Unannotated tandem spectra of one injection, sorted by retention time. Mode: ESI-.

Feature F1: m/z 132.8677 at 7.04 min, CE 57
| m/z (Th) | relative abundance |
| ----- | ----- |
| 94.0005 | 1 |
| 132.8678 | 100 |

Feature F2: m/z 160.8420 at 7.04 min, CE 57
| m/z (Th) | relative abundance |
| ----- | ----- |
| 160.7995 | 1 |
| 160.8421 | 100 |
| 160.8756 | 2 |

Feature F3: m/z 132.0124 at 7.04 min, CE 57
| m/z (Th) | relative abundance |
| ----- | ----- |
| 53.4090 | 100 |
| 87.0157 | 86 |
| 116.7795 | 89 |

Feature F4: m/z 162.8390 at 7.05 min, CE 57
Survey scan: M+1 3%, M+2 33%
| m/z (Th) | relative abundance |
| ----- | ----- |
| 162.7967 | 1 |
| 162.8391 | 100 |
| 162.8723 | 2 |

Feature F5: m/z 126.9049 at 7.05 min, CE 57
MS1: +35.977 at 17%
| m/z (Th) | relative abundance |
| ----- | ----- |
| 80.7697 | 1 |
| 126.9049 | 100 |

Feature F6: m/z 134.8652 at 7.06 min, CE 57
| m/z (Th) | relative abundance |
| ----- | ----- |
| 67.8850 | 1 |
| 69.0607 | 1 |
| 99.9257 | 3 |
| 134.8654 | 100 |

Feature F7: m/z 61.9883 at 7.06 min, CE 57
| m/z (Th) | relative abundance |
| ----- | ----- |
| 61.9882 | 100 |

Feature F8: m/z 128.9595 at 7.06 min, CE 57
| m/z (Th) | relative abundance |
| ----- | ----- |
| 60.2087 | 83 |
| 85.0302 | 100 |
| 101.6085 | 98 |
| 124.2573 | 100 |

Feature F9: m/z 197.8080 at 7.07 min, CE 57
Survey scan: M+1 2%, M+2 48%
| m/z (Th) | relative abundance |
| ----- | ----- |
| 160.8421 | 36 |
| 162.8391 | 100 |
| 197.8080 | 60 |

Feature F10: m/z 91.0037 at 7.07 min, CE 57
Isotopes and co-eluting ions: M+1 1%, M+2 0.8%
| m/z (Th) | relative abundance |
| ----- | ----- |
| 57.2883 | 92 |
| 72.2949 | 100 |
| 76.1473 | 92 |

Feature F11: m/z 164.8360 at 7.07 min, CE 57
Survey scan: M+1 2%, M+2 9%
| m/z (Th) | relative abundance |
| ----- | ----- |
| 121.0289 | 1 |
| 164.8362 | 100 |

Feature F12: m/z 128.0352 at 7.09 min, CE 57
| m/z (Th) | relative abundance |
| ----- | ----- |
| 59.0436 | 8 |
| 128.0353 | 100 |

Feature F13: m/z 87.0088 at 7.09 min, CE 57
| m/z (Th) | relative abundance |
| ----- | ----- |
| 63.3981 | 30 |
| 87.0086 | 100 |

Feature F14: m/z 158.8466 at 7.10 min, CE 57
| m/z (Th) | relative abundance |
| ----- | ----- |
| 50.2283 | 2 |
| 55.7856 | 2 |
| 68.5674 | 2 |
| 97.0655 | 2 |
| 158.8467 | 100 |

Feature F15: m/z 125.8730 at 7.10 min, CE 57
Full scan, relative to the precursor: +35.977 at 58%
| m/z (Th) | relative abundance |
| ----- | ----- |
| 62.0346 | 12 |
| 123.8820 | 13 |
| 125.8731 | 100 |

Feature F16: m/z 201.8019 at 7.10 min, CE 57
| m/z (Th) | relative abundance |
| ----- | ----- |
| 164.8361 | 100 |
| 166.8332 | 31 |
| 201.8020 | 82 |

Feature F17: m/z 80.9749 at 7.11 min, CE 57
| m/z (Th) | relative abundance |
| ----- | ----- |
| 51.4878 | 80 |
| 53.1475 | 89 |
| 56.4330 | 81 |
| 60.3414 | 86 |
| 77.3952 | 100 |

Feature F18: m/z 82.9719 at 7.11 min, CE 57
| m/z (Th) | relative abundance |
| ----- | ----- |
| 63.6036 | 91 |
| 75.0973 | 90 |
| 78.5278 | 100 |

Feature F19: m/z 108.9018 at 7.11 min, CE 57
| m/z (Th) | relative abundance |
| ----- | ----- |
| 85.8341 | 28 |
| 108.9019 | 100 |

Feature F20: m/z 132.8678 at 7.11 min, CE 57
| m/z (Th) | relative abundance |
| ----- | ----- |
| 55.3964 | 2 |
| 114.0508 | 2 |
| 132.8678 | 100 |

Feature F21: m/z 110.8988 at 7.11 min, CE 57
| m/z (Th) | relative abundance |
| ----- | ----- |
| 96.5144 | 31 |
| 110.8988 | 100 |

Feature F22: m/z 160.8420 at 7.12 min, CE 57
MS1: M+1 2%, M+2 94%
| m/z (Th) | relative abundance |
| ----- | ----- |
| 160.7983 | 1 |
| 160.8103 | 1 |
| 160.8172 | 1 |
| 160.8421 | 100 |
| 160.8759 | 1 |

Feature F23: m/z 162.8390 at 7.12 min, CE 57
| m/z (Th) | relative abundance |
| ----- | ----- |
| 127.8701 | 1 |
| 162.8391 | 100 |

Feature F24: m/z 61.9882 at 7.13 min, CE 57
| m/z (Th) | relative abundance |
| ----- | ----- |
| 61.9882 | 100 |

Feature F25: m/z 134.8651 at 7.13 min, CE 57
| m/z (Th) | relative abundance |
| ----- | ----- |
| 91.8757 | 1 |
| 99.9253 | 1 |
| 134.8653 | 100 |

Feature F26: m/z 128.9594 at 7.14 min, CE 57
| m/z (Th) | relative abundance |
| ----- | ----- |
| 50.6649 | 81 |
| 97.1254 | 100 |

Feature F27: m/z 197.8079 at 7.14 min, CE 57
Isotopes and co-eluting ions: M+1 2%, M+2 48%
| m/z (Th) | relative abundance |
| ----- | ----- |
| 160.8421 | 38 |
| 162.8391 | 100 |
| 197.8079 | 74 |

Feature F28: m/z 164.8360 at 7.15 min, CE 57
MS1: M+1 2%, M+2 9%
| m/z (Th) | relative abundance |
| ----- | ----- |
| 164.7970 | 1 |
| 164.8362 | 100 |
| 164.8615 | 1 |
| 164.8693 | 1 |
| 164.8827 | 1 |

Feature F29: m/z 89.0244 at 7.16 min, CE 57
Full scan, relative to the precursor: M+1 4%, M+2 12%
| m/z (Th) | relative abundance |
| ----- | ----- |
| 56.0160 | 4 |
| 89.0244 | 100 |

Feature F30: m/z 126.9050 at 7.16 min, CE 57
| m/z (Th) | relative abundance |
| ----- | ----- |
| 86.0140 | 1 |
| 121.0216 | 1 |
| 126.9050 | 100 |

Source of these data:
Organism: Homo sapiens
Mass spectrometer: Thermo Q Exactive HF hybrid Orbitrap
Strain: A549
Time: 4 days
Material: A549 cells
Treatment: mock infection (DMEM only)
Sample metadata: genotype: Human
Data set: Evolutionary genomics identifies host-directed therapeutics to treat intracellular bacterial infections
